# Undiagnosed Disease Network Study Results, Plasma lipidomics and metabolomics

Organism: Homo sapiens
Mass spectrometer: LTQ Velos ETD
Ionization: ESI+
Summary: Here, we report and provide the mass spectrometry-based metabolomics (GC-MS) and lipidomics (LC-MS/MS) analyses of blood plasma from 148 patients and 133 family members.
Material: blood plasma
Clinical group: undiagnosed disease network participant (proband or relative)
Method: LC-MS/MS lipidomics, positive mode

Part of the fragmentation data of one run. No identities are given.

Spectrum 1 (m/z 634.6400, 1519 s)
616.6627	100
265.2624	44
264.2693	33
615.8434	22
266.2520	21
604.6452	15
283.2677	4
282.2467	4
369.3716	4
603.7164	3
368.3828	3
284.2782	2
614.7291	2
370.3669	2

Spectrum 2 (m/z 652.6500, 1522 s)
634.6494	100
268.3000	33
298.3106	14
282.3143	12
284.2948	10
280.2981	8
301.2895	5
316.3230	4
384.3834	3
354.3735	3
368.3885	3
547.9100	3
474.4849	3
339.9092	2

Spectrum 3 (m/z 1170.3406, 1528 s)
1153.1080	100
1153.8049	78
1111.6248	60
836.9344	56
1086.8329	54
1085.9430	43
782.7606	32
1112.8972	29
837.9330	28
754.6110	26
1031.6432	26
824.0010	23
851.7136	23
1097.1067	22

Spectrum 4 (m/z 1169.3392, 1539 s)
1152.9254	100
1153.8467	90
837.7614	53
823.7376	42
919.7778	40
1113.1394	36
836.6049	29
1111.0847	29
1086.5643	27
1135.8672	20
1140.9733	20
989.9034	19
1031.8065	18
1085.8522	17

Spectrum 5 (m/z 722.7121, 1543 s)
687.5429	100
664.7043	84
705.6813	52
646.7261	45
598.6101	39
704.8115	34
599.6402	22
663.2864	18
596.4185	17
637.4838	16
397.4282	15
664.0944	12
398.4257	11
704.0596	9

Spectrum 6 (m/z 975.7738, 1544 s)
890.7224	100
851.8662	82
957.9181	79
916.0427	71
917.9875	60
939.8943	32
917.3022	30
835.8450	30
958.9293	27
787.7922	25
937.8804	21
893.7656	18
877.8368	17
929.9540	16

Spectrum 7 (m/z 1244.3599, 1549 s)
1226.6519	100
1227.9884	84
1206.7761	73
680.5823	56
986.6028	44
1185.7400	37
908.8396	33
837.6210	33
1163.8574	28
838.6522	25
1082.0453	24
1046.1091	24
973.3019	23
1131.8418	23

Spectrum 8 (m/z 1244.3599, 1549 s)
1226.1326	100
1184.0996	56
1227.0737	40
1184.9243	36
1185.7655	30
1161.9144	25
1128.4850	23
1215.6252	20
1214.9058	19
1187.8295	17
1063.0394	16
1213.0254	16
1198.9468	14
1134.7886	13

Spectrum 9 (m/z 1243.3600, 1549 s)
1225.2831	100
1226.1672	31
1183.0686	28
1158.8109	11
1157.9762	9
1111.8970	8
677.6088	7
923.4730	7
1184.9011	7
1184.1174	7
1213.1156	7
1201.0638	7
1161.4037	6
1076.8153	6

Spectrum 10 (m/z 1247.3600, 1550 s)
1228.7833	100
1165.9304	100
1229.4463	86
1186.8278	55
1191.8754	54
1103.0714	42
1187.9294	41
1210.2654	37
1072.0071	30
1213.9263	28
965.0553	27
1230.0563	25
1161.8781	24
829.3622	22

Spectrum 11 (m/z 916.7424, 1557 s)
899.7790	100
597.5402	64
595.5365	52
621.5538	41
315.2094	34
317.2322	32
623.5942	27
571.5303	26
619.5665	25
635.5448	22
617.5980	21
633.4995	17
636.5385	14
337.2925	11

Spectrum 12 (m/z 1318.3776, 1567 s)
1259.2128	100
1275.5933	83
1234.8588	80
950.8656	72
1300.9178	70
1301.6447	65
1234.0365	62
973.8433	54
1116.8955	50
1080.7657	46
1274.4935	45
1186.9297	42
717.8903	39
1302.3230	38

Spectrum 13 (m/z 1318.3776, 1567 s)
1300.0835	100
1261.0397	56
1258.2695	52
1260.1526	41
1233.4799	32
1236.8132	27
1269.0249	25
707.2335	22
1113.7567	20
1257.4854	19
1157.7937	19
1162.7803	18
1205.5884	18
1202.6689	16

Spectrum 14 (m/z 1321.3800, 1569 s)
1303.3914	100
1304.6166	78
1278.2488	61
973.9722	48
1236.4546	47
1299.5255	33
1119.9902	31
799.7002	28
685.9496	28
1275.1515	26
1219.2070	25
1018.1545	24
1014.8511	23
1224.0410	23

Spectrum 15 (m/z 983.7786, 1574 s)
923.7774	100
925.7752	79
898.7772	23
965.9601	12
951.8586	5
731.6338	5
615.5074	4
966.9138	4
895.8609	3
909.7817	3
964.8396	3
881.7808	2
948.1384	2
732.4652	2

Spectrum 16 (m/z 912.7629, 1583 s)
601.5306	100
895.7875	54
895.1503	6
603.5854	5
599.5084	5
877.7456	5
613.4940	4
615.4761	3
894.0616	1
277.1977	1

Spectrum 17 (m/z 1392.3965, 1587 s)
1191.2118	100
925.5361	90
1311.4668	69
1276.8866	50
1344.2037	47
1235.9042	41
1264.2347	38
513.6129	38
1058.1451	37
1231.0261	35
1199.2290	35
1314.3047	33
1332.5972	33
1204.2209	27

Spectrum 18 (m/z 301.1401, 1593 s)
282.9853	100
240.2024	61
245.1226	46
241.0932	26
257.1335	21
218.9798	21
167.1272	19
199.0623	12
159.0798	10
214.8635	8
181.1768	8
243.2563	8
88.1253	6
144.9485	6

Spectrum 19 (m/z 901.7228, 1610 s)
621.5142	100
622.4758	15
599.5588	7
619.5840	2
623.5404	2
883.7763	2
600.6124	1

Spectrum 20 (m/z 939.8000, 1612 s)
659.6122	100
879.8439	85
660.6424	49
922.0059	48
621.5766	42
881.3994	41
623.5129	40
671.6238	40
628.5797	36
652.6246	34
656.5444	27
624.6846	26
619.5536	25
638.7874	25

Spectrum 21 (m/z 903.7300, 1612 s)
622.5792	100
621.6396	46
623.5618	27
620.6591	23
624.5649	23
619.5958	10
600.5888	6
625.5413	4
599.5979	3
601.6161	2
602.6111	2

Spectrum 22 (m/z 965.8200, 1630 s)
905.7767	100
948.7134	58
647.5901	50
947.9197	49
661.5804	42
601.6171	40
851.8683	40
597.4911	38
877.6900	31
638.4746	30
683.4752	29
824.2632	24
635.5244	23
623.4416	23

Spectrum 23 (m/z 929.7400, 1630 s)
624.5438	100
648.5617	93
646.5760	78
647.5957	55
623.5757	45
645.6069	34
672.5679	24
625.5464	20
649.5464	17
598.5670	12
671.5487	9
626.5605	7
602.5699	6
597.5740	6

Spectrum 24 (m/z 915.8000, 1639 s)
635.5752	100
611.5691	93
633.5941	77
899.0181	70
647.5721	68
645.5544	63
659.6746	57
896.9979	57
898.0712	53
585.5303	29
798.7321	26
648.5084	26
841.8453	25
619.3438	22

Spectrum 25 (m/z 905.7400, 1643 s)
624.5518	100
622.6228	89
623.5990	54
621.6204	38
625.5469	23
626.5518	22
602.5778	9
600.6036	6
648.5810	5
620.6032	5
601.5828	4
598.5923	4
627.5480	3
599.5553	2

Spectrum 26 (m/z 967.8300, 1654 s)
967.8322	100
950.8633	12
907.8803	11
949.9687	10
599.6176	9
685.5699	9
687.6281	7
949.0997	6
686.6704	5
589.5988	4
663.6292	4
834.6122	4
597.4551	4
598.9990	4

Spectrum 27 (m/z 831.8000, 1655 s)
572.5526	100
571.5501	78
524.4746	38
525.4775	36
570.5464	21
523.4720	11
225.2208	6
226.2242	5
272.2969	4
273.2998	4
95.0852	3
109.1009	2
123.1166	2
300.2615	1

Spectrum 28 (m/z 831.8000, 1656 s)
572.6002	100
571.6688	94
524.5441	35
525.5397	35
570.6838	28
523.5583	12
814.8546	10
569.7317	1

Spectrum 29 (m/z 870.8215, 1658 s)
870.8182	100
853.8246	58
600.6793	56
599.5873	50
852.9634	48
597.5858	38
588.6747	29
575.5997	24
590.7166	19
743.6775	19
571.5514	12
573.6553	12
525.9991	11
851.9202	11

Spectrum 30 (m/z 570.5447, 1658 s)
570.5392	100
272.2441	82
225.1644	41
254.2373	21
299.2050	17
328.2998	16
496.4731	10
135.0350	9
271.2596	6
149.1221	5
123.0880	4
207.2267	4
158.1318	3
151.1547	3

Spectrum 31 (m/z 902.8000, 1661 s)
603.5309	100
602.5683	95
885.7781	85
604.5188	39
605.5153	35
601.5535	27
884.7758	11
867.7918	9
339.2679	2
866.8502	1
340.2885	1

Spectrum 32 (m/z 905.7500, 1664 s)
623.5339	100
625.5504	52
624.5853	10
601.5117	8
603.5590	8
621.5125	5
626.5214	5
604.6047	4
605.5579	4
887.7620	3
606.5505	2
602.5718	2
888.8746	2
649.5061	1

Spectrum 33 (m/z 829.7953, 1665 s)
570.5464	100
523.4717	46
225.2213	11
272.2965	7
95.0852	6
109.1010	5
123.1166	3
254.2859	2
299.2574	2
135.1168	2
111.1168	2
121.1013	2
97.1011	2
137.1324	1

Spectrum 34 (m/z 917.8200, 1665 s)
900.0202	100
635.5400	88
647.6538	62
577.5703	47
613.6029	37
661.6805	37
549.4297	33
649.4775	32
625.6868	30
639.7039	23
831.4778	21
618.6499	21
339.3836	21
603.7317	18

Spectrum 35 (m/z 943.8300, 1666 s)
943.8184	100
925.8124	25
614.6929	17
615.6666	11
661.5917	11
640.6388	8
647.7708	8
575.6768	7
660.6564	6
687.5106	6
926.7134	6
673.5814	6
662.5670	6
648.6860	5

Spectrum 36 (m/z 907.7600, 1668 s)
907.7648	100
624.6418	41
626.6232	39
625.6530	25
623.6644	20
622.6584	16
621.6249	7
627.6016	6
604.6556	3
602.6584	3
600.6125	2
603.6617	2
650.6420	2
601.6457	2

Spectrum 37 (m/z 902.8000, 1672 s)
885.8914	100
603.6174	41
602.6257	33
605.6193	31
601.6351	30
604.6168	30
600.5920	19
885.0407	12
867.9368	9
607.6365	6
606.6451	6
599.5838	6
629.6332	4
579.6710	3

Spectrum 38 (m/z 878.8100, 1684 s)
578.5977	100
579.5526	98
605.5807	62
604.5978	48
577.6149	31
861.8549	24
603.5897	14
860.9368	3
843.8892	1
580.4695	1

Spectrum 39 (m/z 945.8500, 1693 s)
945.8376	100
663.6258	13
929.0245	11
927.8760	11
641.6970	9
577.4858	7
621.5478	7
665.7934	6
675.5999	6
614.7671	5
664.7300	5
647.6050	5
885.9411	4
661.7239	3

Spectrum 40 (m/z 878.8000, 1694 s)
579.5155	100
578.5333	90
605.5104	73
604.5460	59
577.5217	39
861.7299	26
581.5266	17
580.5175	17
603.5505	15
576.5339	13
575.4934	5
843.8357	2
607.5939	1

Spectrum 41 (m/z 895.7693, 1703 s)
895.7659	100
613.4821	45
625.5148	26
639.5823	6
614.4629	5
591.5281	5
599.4778	4
626.5070	4
603.5140	3
611.5176	2
627.5248	1
615.5626	1
600.5665	1
617.5777	1

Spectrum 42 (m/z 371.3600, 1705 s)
244.1691	100
260.2214	61
288.2247	55
258.2191	54
259.2160	49
245.1769	45
162.1040	44
216.1568	44
274.2443	44
243.2077	41
234.2121	41
230.1664	39
161.1124	35
204.1638	35

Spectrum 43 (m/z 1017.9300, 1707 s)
369.3667	100
649.6562	53
647.6533	26
493.5033	9
565.5181	7
729.7403	4
737.8228	4
661.6008	3
243.2228	2
287.2849	2
635.6430	2
259.2759	2
367.3531	2
741.7816	2

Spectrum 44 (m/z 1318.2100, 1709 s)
1300.2646	100
1302.0590	91
1301.2974	76
1080.3158	69
1229.2343	61
1242.1399	60
1064.1328	57
1272.2266	55
1090.1342	38
1299.5336	38
626.6293	31
1243.6829	30
1290.6782	25
1282.1454	24

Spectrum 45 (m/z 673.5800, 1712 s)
303.2290	100
304.2186	85
305.2234	12
370.3610	4
369.3450	2

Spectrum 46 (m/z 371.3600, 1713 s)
244.2344	100
258.2190	68
260.2334	65
245.2188	62
288.2878	59
259.2470	57
162.1263	54
234.2276	52
289.2700	50
135.1046	48
274.2841	47
136.1524	45
261.2487	45
190.1428	44

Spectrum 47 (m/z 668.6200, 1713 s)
370.2898	100
371.3681	67
369.2525	45
651.5585	6
233.2394	1
650.4359	1
311.2196	1

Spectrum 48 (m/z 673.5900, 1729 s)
673.5877	100
303.1617	54
304.1851	37
305.1440	5
370.3680	2
369.2764	1
655.4296	1
613.3898	1

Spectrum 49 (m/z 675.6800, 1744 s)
306.1847	100
305.1893	78
307.1802	37
369.3565	14
370.4019	6
371.4118	3

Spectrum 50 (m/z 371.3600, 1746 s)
244.1553	100
258.1835	72
260.1845	65
288.2577	60
274.1971	53
216.1100	51
162.1013	47
259.2064	47
243.1845	46
234.1974	43
245.1750	42
230.1651	42
161.0847	39
190.1239	38

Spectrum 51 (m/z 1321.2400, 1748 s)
1303.6300	100
471.2365	20
1263.7621	16
1301.6720	16
890.5375	11
1261.3210	11
1302.7712	10
1304.4454	9
692.4944	7

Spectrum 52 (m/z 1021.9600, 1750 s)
370.3631	100
369.3403	71
739.7068	49
652.6425	44
653.6179	34
651.6522	29
738.7730	26
371.3175	26
733.7272	21
732.7860	21
650.7671	17
691.6573	16
698.6412	14
719.7774	14

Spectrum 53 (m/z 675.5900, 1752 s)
675.5952	100
306.2481	46
305.2447	44
370.3541	12
307.2508	12
371.3571	5
369.3525	5
161.1330	3
147.1168	3
162.1360	2
148.1208	2
175.1482	2
149.1328	1
109.1004	1

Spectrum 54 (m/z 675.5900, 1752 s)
305.2749	100
306.2838	93
307.2771	26
370.3636	5
369.3850	3
371.4223	2

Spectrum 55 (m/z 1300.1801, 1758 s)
1281.8940	100
1242.2961	61
1277.8625	53
1241.0940	44
675.8494	40
1243.9431	32
1280.9446	30
1149.9629	28
964.9364	28
1268.2762	27
1131.2185	26
1234.8956	26
1214.1379	25
1282.6895	25

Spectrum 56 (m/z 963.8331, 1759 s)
963.8430	100
623.5030	24
681.5802	21
683.5837	20
682.5905	6
684.5845	5
624.4876	5
661.5986	2
945.8752	2
601.4931	2
659.5973	2
625.5053	2
946.7614	2
597.5005	2

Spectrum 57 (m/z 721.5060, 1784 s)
636.2148	100
703.3369	97
352.2467	83
639.2137	83
661.6481	81
663.3157	76
637.0990	65
397.3420	62
660.7228	59
597.4568	51
640.1439	50
351.1578	48
353.2590	38
662.5770	35

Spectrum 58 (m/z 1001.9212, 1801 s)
702.6476	100
602.5240	61
601.5168	44
704.6602	39
623.5059	38
983.6985	28
701.6395	26
95.0850	23
671.3046	22
719.5943	22
502.0704	16
198.8931	15
313.9105	15
679.3498	15

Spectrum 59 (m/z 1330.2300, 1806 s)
676.6451	100
675.6915	62
677.6727	53
1312.4928	14
993.2526	5
1291.3588	5
1222.9094	4
1261.8342	4
287.2703	3
1272.4791	3
1294.3104	3
1299.7240	3
1235.2909	2
308.7318	2

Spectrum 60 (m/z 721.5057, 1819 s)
661.4495	100
663.7439	78
597.6381	67
703.0400	59
703.7861	59
636.3925	56
639.0378	53
653.2273	39
647.2643	38
704.5064	34
352.3499	33
397.3691	27
603.3098	27
640.2504	25
